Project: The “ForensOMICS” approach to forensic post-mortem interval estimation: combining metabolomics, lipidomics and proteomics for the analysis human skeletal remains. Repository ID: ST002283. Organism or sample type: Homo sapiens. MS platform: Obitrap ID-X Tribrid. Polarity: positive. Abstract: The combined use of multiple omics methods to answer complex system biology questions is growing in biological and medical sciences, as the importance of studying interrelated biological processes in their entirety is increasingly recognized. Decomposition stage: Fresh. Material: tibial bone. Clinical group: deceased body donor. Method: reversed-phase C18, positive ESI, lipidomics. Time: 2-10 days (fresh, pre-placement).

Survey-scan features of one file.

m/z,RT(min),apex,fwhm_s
660.9880,9.51,4.9e5,32
510.4380,9.51,4.9e5,6
684.5639,9.51,4.4e5,19
513.8903,9.51,4.4e5,7
964.7169,9.51,4.1e5,18
702.5022,9.51,3.8e5,15
621.7718,9.52,5.4e5,3
791.6772,9.52,3.9e5,2
974.7513,9.53,2.6e6,4
857.6830,9.53,5.1e5,7
666.6412,9.53,4.3e5,4
881.6852,9.54,1.6e6,10
648.6303,9.54,7.8e5,6
881.7634,9.56,1.6e6,12
967.8376,9.56,7.0e5,13
803.7006,9.56,6.4e5,7
800.6878,9.56,5.9e5,13
563.4044,9.58,6.0e5,7
907.7005,9.59,2.6e6,12
841.7166,9.59,1.6e6,6
593.5993,9.59,5.6e5,5
680.5842,9.59,4.3e5,6
568.4025,9.59,3.7e5,11
634.6149,9.59,2.3e6,4
616.6042,9.59,7.9e5,4
738.6259,9.59,6.8e5,9
798.6826,9.60,9.9e5,8
799.6842,9.60,9.2e5,13
870.7227,9.60,5.0e5,4
553.7262,9.60,4.2e5,17
585.4783,9.60,3.7e5,15
578.4146,9.60,3.6e5,5
969.7717,9.61,8.1e5,14
968.7562,9.61,4.0e5,9
923.6764,9.61,3.9e5,9
550.4206,9.61,3.7e5,14
909.7163,9.62,2.2e6,18
968.8128,9.62,1.4e6,16
842.7180,9.62,8.9e5,8
924.1414,9.62,5.1e5,31
756.6725,9.62,4.5e5,5
706.5998,9.62,4.0e5,6
945.6537,9.62,3.8e5,13
922.6688,9.62,3.6e5,16
608.5990,9.64,1.8e6,5
784.6675,9.65,2.4e6,5
890.7750,9.65,6.2e5,8
822.5749,9.65,3.9e5,22
427.3286,9.65,3.6e5,3
590.5883,9.66,6.6e5,5
793.0665,9.66,3.9e5,12
818.7107,9.66,2.6e6,5
969.8179,9.66,9.2e5,14
995.7888,9.66,8.5e5,12
796.6667,9.66,7.7e5,5
935.7304,9.67,2.5e6,13
838.7139,9.67,1.6e6,10
926.8009,9.67,1.4e6,5
782.6872,9.67,1.2e6,5
872.7359,9.67,9.4e5,14
836.6972,9.67,6.8e5,11
727.0270,9.67,6.6e5,8
865.6897,9.67,5.9e5,16
1009.7453,9.67,4.6e5,5
636.7817,9.67,4.1e5,9
870.7265,9.67,3.8e5,3
933.7162,9.70,3.0e6,13
772.2750,9.70,1.3e6,4
845.7076,9.70,5.3e5,15
864.7299,9.75,1.3e6,12
994.8276,9.75,7.7e5,14
978.7755,9.75,7.7e5,9
786.6985,9.75,7.1e5,5
781.6759,9.75,6.9e5,15
758.6677,9.75,6.4e5,7
822.6816,9.75,4.3e5,9
806.6882,9.76,2.1e6,14
892.7589,9.76,1.5e6,12
917.7208,9.76,1.4e6,10
891.7050,9.76,1.0e6,13
844.7044,9.76,1.0e6,11
1002.8325,9.76,7.7e5,27
804.6727,9.76,6.7e5,6
696.5944,9.76,5.2e5,5
866.6954,9.76,4.1e5,16
952.7611,9.77,1.4e6,25
605.5517,9.77,1.2e6,5
724.6256,9.77,1.1e6,5
967.8015,9.77,1.0e6,11
842.7010,9.77,9.1e5,6
873.7414,9.77,6.3e5,14
870.7367,9.77,5.4e5,5
810.7189,9.77,5.0e5,6
666.6050,9.79,1.5e6,5
645.5447,9.79,8.4e5,4
890.7461,9.79,2.3e6,10
668.6194,9.79,6.0e5,5
539.3849,9.79,3.9e5,6
580.4309,9.79,3.7e5,12
918.7764,9.80,1.9e6,12
899.7691,9.80,5.4e5,12
636.7824,9.81,3.8e5,9
812.6984,9.84,2.5e6,4
833.7074,9.84,2.1e6,9
966.7974,9.84,1.7e6,11
987.7846,9.84,1.6e6,5
916.7601,9.84,1.5e6,9
919.7802,9.84,1.3e6,11
944.7935,9.84,1.2e6,9
841.6927,9.84,1.0e6,11
992.8105,9.84,9.0e5,4
369.3532,9.84,9.0e5,4
897.7583,9.84,6.7e5,17
980.8483,9.84,6.5e5,12
990.7903,9.84,6.5e5,8
592.7557,9.85,6.3e5,6
553.7266,9.85,5.1e5,19
476.3082,9.85,3.7e5,3
961.7691,9.85,3.6e5,12
964.7823,9.87,1.5e6,12
849.7385,9.87,6.1e5,13
904.6962,9.87,5.8e5,7
670.6127,9.88,2.5e6,5
693.6884,9.89,1.2e6,4
550.4204,9.89,3.9e5,14
936.7649,9.89,5.9e5,11
724.6467,9.89,4.5e5,5
906.2605,9.90,8.6e5,5
829.7178,9.91,1.9e6,6
1003.8374,9.91,4.3e5,30
884.7355,9.92,2.5e6,17
857.6855,9.92,5.7e5,11
667.6730,9.92,5.0e5,4
674.6466,9.92,4.3e5,5
644.5969,9.93,1.5e6,4
625.6247,9.95,4.4e5,4
758.6311,9.96,4.1e5,7
510.4380,9.96,3.8e5,21
711.5071,9.97,2.0e6,8
857.6009,9.97,1.3e6,7
879.6143,9.97,8.1e5,9
628.4650,9.97,8.1e5,5
948.7221,9.97,8.0e5,9
548.3946,9.97,7.3e5,3
1184.8478,9.97,5.8e5,4
871.7328,9.97,5.2e5,7
683.0010,9.97,5.2e5,11
844.5880,9.97,5.1e5,10
788.6108,9.97,4.7e5,7
945.6532,9.97,4.6e5,19
620.4384,9.97,4.2e5,6
629.5046,9.97,4.1e5,6
955.7795,9.98,2.6e6,24
1036.8764,9.98,2.5e6,11
883.7014,9.98,2.5e6,9
792.0637,9.98,2.3e6,8
768.6732,9.98,2.2e6,5
1020.8815,9.98,2.2e6,16
814.0767,9.98,1.7e6,8
734.0222,9.98,1.6e6,6
777.5461,9.98,1.5e6,6
1013.8010,9.98,1.2e6,11
799.5592,9.98,1.1e6,7
821.5720,9.98,1.1e6,4
1036.7741,9.98,1.0e6,3
1080.8006,9.98,1.0e6,5
992.7479,9.98,1.0e6,6
848.7349,9.98,9.9e5,17
874.7513,9.98,9.8e5,14
901.6276,9.98,8.8e5,7
1124.8276,9.98,8.7e5,3
1168.8524,9.98,8.6e5,3
646.4713,9.98,8.5e5,3
776.5748,9.98,8.4e5,4
925.6913,9.98,7.6e5,10
836.5911,9.98,7.5e5,7
1096.7955,9.98,6.6e5,6
876.6638,9.98,6.4e5,4
923.6390,9.98,6.3e5,12
388.2560,9.98,6.0e5,4
840.7262,9.98,5.9e5,6
614.4505,9.98,5.4e5,9
920.6902,9.98,5.1e5,11
820.6014,9.98,5.0e5,7
979.7784,9.98,4.9e5,13
761.5485,9.98,4.4e5,4
901.7718,9.98,4.2e5,23
744.5854,9.98,4.1e5,6
673.4958,9.98,4.0e5,14
1006.8180,9.98,4.0e5,7
580.4318,9.98,3.8e5,6
847.7243,9.98,3.8e5,5
796.6998,9.98,1.3e6,6
971.7916,9.98,1.2e6,11
696.5943,9.98,4.9e5,4
911.7300,9.99,2.0e6,11
975.8417,9.99,4.2e5,10
682.5993,10.00,4.1e5,14
926.6944,10.00,4.0e5,13
771.0530,10.01,5.1e5,7
